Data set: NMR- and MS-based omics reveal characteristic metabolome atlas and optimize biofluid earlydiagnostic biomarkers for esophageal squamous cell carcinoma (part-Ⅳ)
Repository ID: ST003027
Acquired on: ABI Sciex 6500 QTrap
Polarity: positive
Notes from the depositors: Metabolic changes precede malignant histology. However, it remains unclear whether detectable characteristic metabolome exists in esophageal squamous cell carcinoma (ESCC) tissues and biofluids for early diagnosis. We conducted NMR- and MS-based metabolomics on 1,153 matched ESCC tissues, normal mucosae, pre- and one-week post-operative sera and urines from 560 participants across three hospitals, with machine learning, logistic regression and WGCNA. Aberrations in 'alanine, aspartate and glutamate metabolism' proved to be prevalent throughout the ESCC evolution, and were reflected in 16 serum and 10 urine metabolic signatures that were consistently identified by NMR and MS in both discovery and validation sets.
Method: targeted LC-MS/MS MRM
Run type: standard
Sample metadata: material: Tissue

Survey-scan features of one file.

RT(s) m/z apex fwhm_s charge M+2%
4 253.200 1.0e3 2 - -
7 301.180 2.8e4 2 - -
7 253.200 1.1e3 3 - -
54 147.045 5.6e5 13 - -
59 301.180 6.4e4 15 - -
60 163.124 6.4e5 12 - -
62 253.200 2.1e3 15 - -
63 109.300 9.3e3 5 - -
68 331.227 8.3e4 12 - -
77 253.200 1.7e3 10 - -
82 188.130 1.3e4 5 - -
93 301.180 3.8e4 10 - -
98 163.124 4.5e5 9 - -
99 253.200 1.8e3 13 - -
111 188.130 2.2e4 5 - -
127 163.124 4.4e5 9 - -
136 188.130 1.0e4 7 - -
140 163.124 5.9e5 4 - -
149 188.130 1.2e4 4 - -
152 150.078 7.4e5 5 - -
153 163.124 5.6e5 5 - -
154 134.060 4.1e3 5 - -
160 163.124 1.1e6 4 - -
164 188.130 7.3e3 4 - -
170 123.070 9.3e3 6 - -
173 134.060 5.7e3 3 - -
174 153.024 2.7e5 5 - -
182 123.070 1.8e4 3 - -
183 134.060 4.1e3 3 - -
183 153.024 5.0e5 5 - -
189 123.070 1.3e4 3 - -
192 123.070 1.2e4 5 - -
198 134.060 4.7e3 6 - -
213 134.060 1.5e4 7 - -
223 123.070 1.1e4 4 - -
225 134.060 2.2e3 8 - -
229 153.024 2.8e5 6 - -
230 123.070 3.2e4 5 - -
239 134.060 2.8e3 6 - -
252 123.070 7.3e3 5 - -
